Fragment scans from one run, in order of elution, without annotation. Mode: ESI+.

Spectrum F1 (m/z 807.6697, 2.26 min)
mz = [551.430,807.667,295.192,569.445,313.206,649.409,553.254,569.411,313.193,747.376,184.079,491.128,491.329,747.514,687.393,747.446,313.233,551.286]
RelativeIntensity = [1000,534,533,123,82,40,39,35,30,26,21,21,21,19,18,13,12,11]

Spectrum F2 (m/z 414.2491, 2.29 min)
mz = [295.195,354.233,313.205,372.247,296.199,158.008,98.976,397.157,397.320,102.128,355.236,88.115,397.261,379.255,379.316,85.027,296.188]
RelativeIntensity = [1000,571,244,212,73,60,48,47,44,36,18,18,18,17,17,16,15]

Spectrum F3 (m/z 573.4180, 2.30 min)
mz = [453.184,471.188,555.442,513.206,256.965,454.184,513.228,532.172,317.165,531.161,317.178,513.280,471.210,274.966,513.297,555.408,184.077,317.238]
RelativeIntensity = [1000,191,109,106,75,66,62,55,38,35,30,23,21,21,19,18,17,14]

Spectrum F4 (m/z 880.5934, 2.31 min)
mz = [531.271,548.299,880.585,350.325,397.200,119.084,333.298,151.095,263.127,307.120,133.066,820.545,411.180,760.519,235.146,279.130]
RelativeIntensity = [1000,529,199,112,75,65,59,54,28,27,19,18,17,15,12,10]

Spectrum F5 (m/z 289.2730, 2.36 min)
mz = [189.123,89.062,254.228,107.073,149.101,204.150,180.105,57.074,133.101,254.208,289.275,95.090]
RelativeIntensity = [1000,739,669,579,512,479,450,444,387,267,238,82]

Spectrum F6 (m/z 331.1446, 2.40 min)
mz = [235.145,331.145,220.122,149.024,150.025,225.065,314.143,279.235,91.055,206.091,92.058,251.151,237.157,205.096,236.118,119.083,237.176,221.096]
RelativeIntensity = [1000,990,881,374,321,264,256,206,175,167,156,130,126,117,105,89,84,81]

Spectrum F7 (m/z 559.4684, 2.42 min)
mz = [559.470,541.456,317.197,262.205,506.424,463.376,455.138,439.314,317.217,277.198,499.190,305.247,225.190,365.282]
RelativeIntensity = [1000,101,42,38,36,25,25,25,21,20,18,14,12,8]

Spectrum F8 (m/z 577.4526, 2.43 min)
mz = [321.210,559.469,339.221,391.351,435.346,279.230,541.453,185.116,532.279,517.167,322.216,523.457,149.092,139.110,523.437,489.392,421.362,405.362]
RelativeIntensity = [1000,660,181,124,110,95,94,56,53,47,43,42,38,37,35,34,32,28]

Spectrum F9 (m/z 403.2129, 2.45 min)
mz = [403.212,321.211,343.196,385.357,145.104,339.212]
RelativeIntensity = [1000,408,49,30,27,21]

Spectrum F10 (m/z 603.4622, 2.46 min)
mz = [321.211,603.461,339.221,323.275,585.508,543.201]
RelativeIntensity = [1000,982,189,21,17,11]

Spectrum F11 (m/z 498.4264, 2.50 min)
mz = [498.425,285.181,284.178,481.396,283.175,133.086,89.061,372.969,134.090,344.942,178.117,135.092,177.112,179.117,390.967,199.168,445.351,195.121]
RelativeIntensity = [1000,252,244,164,130,86,79,71,49,37,35,32,30,29,25,21,19,19]

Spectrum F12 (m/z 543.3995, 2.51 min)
mz = [543.403,506.356,104.106,513.810,319.228,483.183,329.212,508.448,526.455,341.298,395.174,321.228,526.420,316.952,373.197,245.153,459.211,330.219]
RelativeIntensity = [1000,400,165,159,144,92,72,61,55,50,44,43,42,38,33,32,32,31]

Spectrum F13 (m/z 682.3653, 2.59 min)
mz = [682.358,637.303,622.338,581.239,652.301,659.287,525.183,660.296,562.312,506.290,525.164,459.208,651.805,661.308,337.028,469.123]
RelativeIntensity = [1000,165,125,87,26,18,12,10,10,8,7,6,6,6,6,5]

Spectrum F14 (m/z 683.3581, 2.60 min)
mz = [683.362,642.309,638.307,623.339,660.321,582.242,219.174,526.183,637.293,581.235,554.291,553.254,498.212,163.113,659.265,622.338,498.236,563.310]
RelativeIntensity = [1000,171,170,121,82,72,56,30,30,20,20,13,12,12,10,9,8,7]

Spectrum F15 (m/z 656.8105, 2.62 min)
mz = [639.310,637.302,583.246,581.239,656.808,527.181,582.242,654.330,526.182,525.178,640.315,337.022,393.085,394.090,338.028,638.298,395.088,471.124]
RelativeIntensity = [1000,516,473,206,147,120,118,65,51,51,47,32,28,24,24,23,20,19]

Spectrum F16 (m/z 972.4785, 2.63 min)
mz = [637.300,654.328,972.477,581.240,638.307,525.176,655.332]
RelativeIntensity = [1000,331,241,167,45,23,12]

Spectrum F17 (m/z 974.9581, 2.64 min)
mz = [637.303,974.958,659.284,654.324,638.304,581.241,639.312,640.312,966.447,655.333,656.337,582.249,660.284,525.180,583.245,641.310,657.334]
RelativeIntensity = [1000,783,696,219,176,159,105,65,47,33,31,26,23,21,16,16,15]

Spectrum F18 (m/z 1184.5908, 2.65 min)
mz = [531.273,1184.594,548.299,637.305,397.200,119.086,411.179,654.329,307.119,263.129,133.064]
RelativeIntensity = [1000,411,119,73,60,33,28,22,21,18,10]

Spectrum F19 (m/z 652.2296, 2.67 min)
mz = [635.286,184.074,643.301,645.311,592.459,579.226,637.294,644.282,644.327,643.325,592.479,644.310,322.215,579.186]
RelativeIntensity = [1000,66,65,56,53,50,41,36,34,22,20,16,16,15]

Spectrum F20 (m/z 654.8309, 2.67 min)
mz = [637.300,581.239,638.306,525.178,582.244,337.023,393.086,469.117,526.182,654.831]
RelativeIntensity = [1000,686,343,211,111,78,71,44,23,16]

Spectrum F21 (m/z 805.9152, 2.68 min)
mz = [637.305,805.910,581.239,797.405,525.178,582.238,637.274,656.278,638.306,675.259,660.314,659.293,526.178,337.016,656.301,393.095,581.216,659.219]
RelativeIntensity = [1000,667,663,533,496,274,190,114,112,112,110,110,99,90,79,73,67,63]

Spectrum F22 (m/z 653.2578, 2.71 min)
mz = [637.303,636.286,581.241,635.286,525.174,581.212,219.178,597.458,580.241,653.262,59.059,580.194,549.257,184.077,219.169]
RelativeIntensity = [1000,966,323,155,94,63,62,36,36,29,21,18,17,15,11]

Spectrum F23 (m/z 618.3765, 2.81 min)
mz = [618.377,88.113,531.274,338.239,339.250,337.238,340.252,119.086,397.200,88.076]
RelativeIntensity = [1000,504,46,20,18,17,14,9,9,7]

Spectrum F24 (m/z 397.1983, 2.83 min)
mz = [397.204,119.084,337.296,133.067,256.962,334.864,135.085,216.950,336.969,292.931,159.121,256.955,81.036,69.038,256.970,156.090]
RelativeIntensity = [1000,563,147,134,87,51,49,47,44,41,40,38,29,20,13,10]

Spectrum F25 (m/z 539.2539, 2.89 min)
mz = [539.252,159.081,483.191,231.080,184.073,107.051,253.126,175.013,133.064,522.424,521.386,129.076,144.058,185.075,374.977,141.069,105.111,91.054]
RelativeIntensity = [1000,451,205,114,103,93,83,80,73,72,48,24,22,21,20,19,16,10]

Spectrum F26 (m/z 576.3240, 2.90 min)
mz = [531.276,119.085,558.468,263.128,397.198,133.060,433.159,411.182,307.121,559.295,522.434,279.117,184.074,199.108,243.100,135.085,235.146,517.238]
RelativeIntensity = [1000,403,270,183,168,146,113,98,95,57,55,50,41,34,28,28,18,14]

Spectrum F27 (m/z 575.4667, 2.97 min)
mz = [575.461,433.151,557.456,377.097,335.177,433.133,459.377,461.346,451.153,279.115,445.367,429.323,554.263,515.341,447.344,215.141,125.095]
RelativeIntensity = [1000,351,271,106,97,76,71,41,40,40,30,30,22,22,20,14,11]

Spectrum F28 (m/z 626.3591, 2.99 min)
mz = [626.361,88.114,433.398,609.424,433.371,165.090,166.093,432.394,167.098,279.229,445.225,609.462]
RelativeIntensity = [1000,224,177,129,66,62,57,46,35,28,23,14]

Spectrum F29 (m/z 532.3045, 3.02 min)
mz = [119.086,120.089,133.065,398.204,263.129,412.183,264.132,134.068,397.200,307.120,411.180,308.120,235.150,530.593,129.056,135.079,244.105,117.069]
RelativeIntensity = [1000,361,204,178,132,125,118,76,74,66,65,48,36,32,32,31,23,22]

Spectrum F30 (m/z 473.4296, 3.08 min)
mz = [88.114,473.428,413.262,59.062,88.077,220.177,455.345,313.267,301.135,219.162,119.092,471.839,413.302,219.174]
RelativeIntensity = [1000,589,285,226,86,72,53,44,32,28,27,27,25,16]

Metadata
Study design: Lipidomics of retinal exudates in Coats disease, comparing subretinal fluid and cyst/blood-derived material with plasma from patients and a control. Pooled plasma, lipid standards and experiment pools serve as quality and reference samples.
This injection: run type: pooled QC; method: positive mode
Dataset: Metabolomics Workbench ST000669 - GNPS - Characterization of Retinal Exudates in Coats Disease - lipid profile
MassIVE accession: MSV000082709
